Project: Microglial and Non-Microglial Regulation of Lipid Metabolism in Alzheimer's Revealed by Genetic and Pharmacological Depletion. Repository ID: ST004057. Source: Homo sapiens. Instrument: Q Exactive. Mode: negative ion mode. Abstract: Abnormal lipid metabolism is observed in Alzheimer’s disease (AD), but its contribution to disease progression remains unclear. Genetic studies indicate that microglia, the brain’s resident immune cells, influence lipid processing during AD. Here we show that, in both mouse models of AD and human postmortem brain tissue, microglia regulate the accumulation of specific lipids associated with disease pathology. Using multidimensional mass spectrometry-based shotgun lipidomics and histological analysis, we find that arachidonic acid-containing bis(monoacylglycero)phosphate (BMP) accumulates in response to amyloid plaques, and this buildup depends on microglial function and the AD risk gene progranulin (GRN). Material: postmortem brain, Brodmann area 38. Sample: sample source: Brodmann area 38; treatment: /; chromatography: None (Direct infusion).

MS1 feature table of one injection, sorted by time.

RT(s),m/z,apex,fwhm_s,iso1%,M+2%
16,843.530,8.2e4,7,-,-
16,712.435,6.2e4,12,-,-
16,860.631,6.0e4,12,-,-
16,602.340,5.3e4,4,-,-
16,759.472,1.3e5,6,-,-
16,715.468,1.1e5,19,-,-
16,619.379,8.7e4,18,-,-
16,558.309,8.6e4,12,-,-
16,980.559,5.4e4,14,-,-
17,604.510,4.0e4,4,-,-
17,753.555,3.4e4,4,-,-
18,774.497,4.6e4,5,-,-
19,904.645,1.1e5,12,-,-
19,584.471,8.3e4,6,-,-
19,574.473,6.7e4,20,-,-
19,558.196,5.8e4,7,-,-
19,701.989,5.6e4,4,-,-
19,563.491,4.3e4,5,-,-
20,827.557,7.4e4,7,-,-
20,723.490,3.8e4,3,-,-
21,879.621,4.9e4,4,-,-
21,616.860,1.3e5,6,-,-
21,885.586,1.2e5,6,-,-
21,871.562,9.3e4,17,-,-
21,805.551,5.5e4,5,-,-
22,835.565,1.0e5,14,-,-
22,843.587,8.9e4,7,-,-
23,823.575,6.0e4,3,-,-
23,658.376,5.3e4,12,-,-
24,843.530,8.4e4,13,81,-
24,835.469,5.1e4,4,-,-
24,564.502,4.9e4,5,-,-
24,766.389,4.1e4,6,-,-
24,844.556,1.1e5,14,-,-
24,786.558,1.1e5,17,-,-
24,759.973,1.1e5,7,-,-
24,560.471,9.6e4,6,-,-
24,916.492,9.5e4,11,-,-
24,790.495,9.3e4,15,-,-
24,846.783,9.0e4,6,-,-
24,824.569,8.2e4,8,-,-
24,719.484,8.0e4,2,-,-
24,682.440,7.6e4,26,-,-
24,848.798,7.5e4,6,-,-
25,879.492,1.3e5,5,-,-
25,681.467,1.2e5,8,43,-
25,764.003,1.2e5,6,-,-
25,847.524,1.2e5,12,-,-
25,914.630,1.2e5,17,-,-
25,878.595,1.1e5,8,-,-
25,587.366,1.1e5,18,-,-
25,772.480,1.0e5,5,65,-
25,893.529,1.0e5,8,-,-
25,709.958,1.0e5,8,-,-
25,697.456,9.8e4,5,-,-
25,899.503,9.1e4,6,-,-
25,844.599,8.5e4,9,-,-
25,905.650,8.3e4,5,-,-
25,729.009,7.7e4,9,-,-
25,918.659,7.6e4,9,-,-
25,718.460,7.4e4,9,-,-
25,766.564,7.3e4,6,-,-
25,678.390,7.1e4,12,-,-
25,770.421,6.8e4,3,-,-
25,717.468,6.4e4,3,-,-
25,949.520,6.3e4,10,-,-
25,872.566,6.2e4,9,-,-
25,811.559,5.6e4,4,-,-
25,605.281,4.8e4,7,-,-
25,591.380,3.4e4,5,-,-
25,793.527,6.4e4,8,-,-
25,807.567,5.8e4,19,-,-
26,723.450,7.1e4,10,-,-
26,834.268,9.8e4,5,-,-
26,678.468,9.7e4,4,-,-
26,589.492,9.1e4,8,-,-
26,602.314,8.3e4,12,-,-
26,753.010,7.7e4,15,-,-
26,568.533,7.6e4,18,-,-
26,699.490,7.2e4,12,-,-
26,678.239,7.1e4,6,-,-
26,678.620,6.4e4,13,-,-
27,803.556,1.2e5,29,-,-
27,631.467,1.2e5,19,-,-
27,721.515,9.3e4,9,-,-
27,556.299,9.0e4,6,-,-
27,900.616,8.5e4,17,-,-
27,775.503,6.9e4,8,-,-
27,781.510,6.8e4,14,-,-
27,834.257,6.7e4,6,-,-
27,975.525,6.0e4,5,-,-
27,805.551,3.3e4,6,-,-
27,640.341,8.3e4,18,-,-
27,721.456,7.9e4,7,-,-
27,915.635,6.7e4,5,-,-
27,870.549,6.3e4,14,-,-
27,578.439,6.1e4,12,-,-
27,736.387,5.8e4,6,-,-
27,570.335,5.2e4,6,-,-
27,831.495,4.2e4,4,-,-
28,854.489,1.2e5,2,-,-
28,979.556,1.2e5,20,-,-
28,773.486,1.2e5,15,84,-
28,915.579,1.1e5,6,-,-
28,851.556,1.1e5,8,-,-
28,609.483,1.1e5,8,-,-
28,803.535,1.0e5,20,-,-
28,817.529,9.9e4,27,-,-
28,834.783,8.9e4,17,56,-
28,840.524,8.2e4,8,-,-
28,831.530,8.1e4,4,-,-
28,577.250,7.4e4,6,-,-
28,630.372,7.2e4,14,-,-
28,943.795,6.9e4,8,-,-
28,976.776,6.2e4,19,-,-
28,712.435,6.0e4,8,-,-
28,726.365,5.9e4,8,-,-
28,765.519,1.2e5,11,-,-
28,823.525,1.2e5,5,-,-
28,908.632,1.1e5,19,-,-
28,715.500,8.1e4,15,-,-
28,792.523,7.7e4,16,-,-
28,684.535,7.3e4,7,-,-
28,762.514,6.7e4,5,-,-
28,632.470,6.5e4,12,-,-
28,820.769,6.4e4,4,-,-
29,709.456,9.7e4,10,-,-
29,818.498,6.8e4,11,-,-
30,557.315,5.9e4,5,-,-
30,721.958,5.3e4,13,-,-
31,885.586,1.2e5,6,-,-
31,582.278,1.0e5,7,-,-
31,732.475,1.0e5,5,-,-
31,629.367,8.6e4,15,-,-
31,918.534,7.8e4,19,-,-
31,718.479,6.7e4,5,-,-
31,842.539,6.6e4,5,-,-
31,930.490,6.2e4,6,-,-
31,930.626,5.4e4,4,-,-
31,759.472,1.3e5,4,-,-
31,898.500,1.1e5,4,-,-
31,701.487,9.8e4,12,-,-
31,724.427,8.7e4,3,-,-
31,658.376,6.5e4,7,-,-
31,771.528,6.2e4,6,-,-
32,752.543,7.0e4,4,-,-
33,876.616,8.4e4,9,-,-
34,914.630,1.1e5,3,-,-
34,616.859,1.0e5,3,-,-
34,724.444,7.4e4,6,-,-
34,844.537,5.6e4,5,-,-
34,697.958,5.0e4,5,-,-
35,811.562,7.0e4,3,-,-
35,868.595,6.2e4,5,-,-
35,892.479,4.5e4,3,-,-
35,776.501,5.0e4,5,-,-
37,567.350,5.9e4,4,-,-
38,823.560,9.0e4,8,-,-
38,786.558,6.9e4,9,-,-
38,631.538,6.7e4,2,-,-
38,561.483,6.5e4,5,-,-
38,696.600,6.4e4,4,-,-
38,745.552,6.1e4,7,-,-
38,678.618,5.6e4,11,-,-
38,899.556,5.5e4,8,-,-
38,564.502,4.4e4,5,-,-
38,862.646,4.0e4,5,-,-
38,887.601,1.3e5,3,-,-
38,601.492,1.2e5,5,-,-
38,851.556,1.1e5,4,-,-
38,602.514,1.1e5,6,-,-
38,773.989,9.7e4,5,-,-
38,834.468,9.2e4,4,-,-
38,889.568,7.8e4,6,-,-
38,608.471,7.6e4,6,-,-
38,684.535,7.6e4,3,-,-
38,834.259,7.2e4,9,-,-
38,660.547,7.1e4,3,-,-
38,640.341,7.0e4,4,-,-
38,560.471,7.0e4,3,-,-
38,870.546,6.6e4,5,-,-
38,674.361,5.8e4,7,-,-
38,833.874,5.0e4,2,-,-
38,692.408,4.8e4,3,-,-
38,779.536,4.6e4,8,-,-
38,768.507,2.7e4,4,-,-
39,851.519,1.1e5,18,-,-
39,759.530,1.0e5,26,-,-
39,795.529,8.8e4,15,-,-
39,926.925,6.8e4,18,-,-
39,596.351,5.6e4,19,-,-
39,744.511,5.3e4,4,-,-
39,764.003,7.6e4,8,-,-
39,753.010,7.3e4,15,-,-
39,902.539,7.2e4,7,-,-
39,578.269,6.1e4,11,-,-
39,918.653,4.5e4,9,-,-
40,719.482,6.3e4,5,-,-
40,680.568,5.9e4,23,-,-
40,729.009,5.4e4,5,-,-
40,835.169,5.1e4,5,-,-
41,563.499,1.3e5,24,-,-
41,886.599,1.2e5,7,-,-
41,781.512,8.3e4,6,-,-
41,845.558,7.0e4,5,-,-
41,558.309,6.8e4,15,-,-
41,651.401,7.2e4,19,-,-
41,697.958,7.0e4,5,-,-
41,627.526,5.1e4,7,-,-
42,810.554,1.2e5,8,-,-
42,752.507,1.1e5,3,-,-
42,886.499,7.5e4,11,-,-
42,678.468,7.4e4,5,-,-
42,752.553,7.0e4,7,-,-
42,818.576,6.1e4,6,-,-
42,602.313,1.3e5,3,-,-
42,878.596,1.2e5,4,45,-
42,796.508,1.1e5,9,-,-
42,619.378,1.1e5,13,-,-
42,579.852,1.1e5,4,-,-
42,782.528,1.0e5,10,-,-
42,759.973,1.0e5,4,-,-
42,979.556,9.9e4,8,65,-
42,908.633,9.8e4,3,-,-
42,898.500,9.2e4,5,-,-
42,560.471,8.4e4,14,-,-
42,723.510,6.8e4,8,-,-
42,930.490,5.8e4,4,-,-
42,772.981,5.7e4,5,-,-
42,938.824,5.6e4,7,-,-
42,787.562,5.3e4,4,-,-
42,665.511,5.1e4,4,-,-
43,596.385,9.5e4,6,-,-
43,701.487,9.1e4,13,-,-
43,746.464,8.6e4,7,-,-
43,808.563,8.3e4,15,-,-
43,574.472,7.9e4,9,-,-
43,678.389,7.0e4,4,-,-
43,848.799,7.0e4,13,-,-
43,674.478,6.9e4,4,-,-
43,762.514,6.1e4,9,-,-
43,717.520,6.0e4,14,-,-
43,736.387,5.7e4,3,-,-
43,760.541,5.4e4,6,-,-
43,646.608,5.3e4,5,-,-
43,578.296,4.4e4,6,-,-
43,615.741,6.4e4,5,-,-
44,791.498,4.5e4,5,-,-
45,786.558,8.9e4,7,-,-
45,838.585,7.7e4,4,-,-
45,774.497,7.0e4,2,-,-
45,567.350,6.8e4,4,-,-
45,712.434,6.2e4,12,-,-
45,894.616,5.5e4,4,-,-
45,760.941,5.1e4,4,-,-
46,697.456,9.7e4,5,-,-
46,930.627,5.6e4,7,-,-
46,660.547,5.0e4,10,-,-
46,991.520,4.9e4,5,-,-
47,820.769,7.8e4,4,-,-
47,845.558,4.4e4,9,-,-
48,715.500,9.7e4,13,-,-
48,729.010,5.5e4,6,-,-
48,818.576,7.9e4,6,-,-
48,793.527,5.3e4,7,-,-
48,589.491,4.9e4,4,-,-
49,678.390,5.9e4,4,-,-
49,701.525,4.8e4,7,-,-
49,776.501,8.3e4,8,-,-
49,905.650,6.3e4,12,-,-
49,872.565,5.4e4,5,-,-
49,874.599,4.7e4,4,-,-
49,774.496,4.0e4,5,-,-
50,563.518,1.1e5,5,-,-
50,723.490,9.9e4,13,-,-
50,824.569,7.7e4,15,-,-
50,593.565,6.6e4,7,-,-
50,885.598,6.2e4,4,-,-
50,876.615,6.2e4,7,-,-
50,970.931,6.0e4,4,-,-
50,631.538,5.3e4,4,-,-
50,844.635,4.8e4,4,-,-
50,749.473,9.9e4,4,55,-
50,574.473,8.1e4,7,-,-
50,766.389,7.0e4,10,-,-
50,980.559,6.9e4,7,-,-
50,943.796,6.4e4,8,-,-
50,568.533,6.3e4,9,-,-
50,771.528,5.9e4,11,-,-
50,792.523,5.8e4,5,-,-
50,720.853,5.6e4,14,-,-
50,856.563,5.6e4,6,-,-
50,658.439,5.5e4,6,-,-
50,916.843,5.4e4,4,-,-
50,860.630,5.4e4,4,-,-
51,807.567,5.7e4,6,-,-
51,899.502,6.5e4,7,-,-
52,835.566,8.4e4,4,-,-
52,781.511,7.3e4,8,-,-
52,792.510,7.1e4,10,-,-
52,777.520,6.6e4,5,-,-
52,827.556,5.5e4,4,-,-
52,938.824,5.1e4,2,-,-
53,615.253,1.3e5,8,-,-
53,810.559,1.2e5,10,-,-
53,719.484,8.9e4,5,-,-
53,773.485,8.3e4,5,-,-
53,591.852,6.9e4,11,-,-
53,604.510,6.8e4,6,-,-
53,791.498,6.1e4,4,-,-
53,557.315,5.3e4,8,-,-
53,678.237,5.0e4,10,-,-
54,891.635,1.2e5,12,-,-
54,804.547,9.2e4,9,-,-
54,701.989,7.6e4,4,-,-
54,780.579,6.7e4,7,-,-
54,796.513,6.6e4,4,-,-
54,697.456,1.2e5,8,-,-
54,799.530,6.8e4,9,-,-
54,724.426,6.7e4,7,-,-
54,970.931,6.2e4,5,-,-
54,820.768,6.2e4,3,-,-
54,627.525,6.1e4,10,-,-
54,839.589,4.1e4,5,-,-
55,646.608,6.3e4,11,-,-
55,658.376,9.1e4,13,-,-
55,718.982,3.3e4,4,-,-
56,795.529,9.1e4,7,-,-
56,835.566,8.8e4,3,-,-
56,857.460,8.1e4,6,-,-
56,634.366,7.6e4,5,-,-
56,844.599,6.6e4,6,-,-
57,872.566,4.9e4,4,-,-
58,797.542,1.2e5,24,-,-
58,709.456,1.1e5,5,-,-
58,608.385,6.4e4,4,-,-
59,715.468,1.2e5,5,-,-
59,878.595,1.2e5,5,-,-
59,766.509,1.1e5,5,-,-
59,916.492,8.2e4,26,-,-
59,552.267,7.3e4,6,-,-
59,980.559,7.2e4,10,-,-
59,717.520,6.6e4,7,-,-
59,936.929,5.4e4,3,-,-
59,718.460,4.9e4,8,-,-
59,726.365,4.8e4,4,-,-
59,800.516,4.7e4,3,-,-
59,643.428,4.7e4,5,-,-
59,775.503,4.5e4,5,-,-
59,822.572,1.3e5,16,-,-
59,844.555,1.1e5,23,-,-
59,727.540,1.0e5,5,-,-
59,629.367,1.0e5,6,-,-
59,741.010,1.0e5,8,-,-
59,778.530,9.8e4,5,-,-
59,902.539,8.9e4,13,-,-
59,630.372,8.7e4,8,-,-
59,854.574,7.1e4,10,-,-
59,901.619,7.0e4,4,-,-
59,766.389,6.0e4,4,-,-
59,724.444,5.9e4,14,-,-
59,918.534,5.5e4,4,-,-
60,743.536,1.1e5,8,-,-
60,780.580,7.8e4,2,-,-
60,751.521,7.5e4,7,-,-
60,777.520,4.5e4,3,-,-
60,631.538,6.4e4,3,-,-
60,856.562,6.2e4,7,-,-
60,842.539,4.9e4,6,-,-
61,845.559,4.7e4,3,-,-
62,591.350,1.2e5,6,-,-
62,834.259,9.5e4,5,-,-
62,876.616,8.7e4,4,-,-
62,776.516,8.4e4,11,-,-
62,781.507,8.4e4,3,-,-
62,744.511,8.1e4,20,-,-
62,792.510,7.1e4,5,-,-
62,560.471,6.8e4,6,-,-
62,730.981,6.4e4,4,-,-
62,721.958,6.2e4,8,-,-
62,977.539,5.6e4,4,-,-
62,568.533,5.4e4,4,-,-
62,701.525,5.3e4,4,-,-
62,800.516,5.3e4,5,-,-
62,827.513,1.2e5,3,-,-
62,760.541,6.3e4,5,-,-
63,938.824,5.9e4,14,-,-
63,973.829,5.8e4,5,-,-
63,604.510,5.6e4,9,-,-
63,792.523,4.9e4,3,-,-
63,707.496,4.1e4,4,-,-
63,578.269,3.9e4,4,-,-
64,678.619,5.1e4,3,-,-
64,775.502,4.3e4,4,-,-
64,807.567,4.2e4,3,-,-
64,643.549,4.2e4,3,-,-
65,785.546,1.1e5,6,-,-
65,847.524,1.0e5,8,-,-
65,752.543,9.6e4,5,-,-
65,608.385,7.8e4,4,-,-
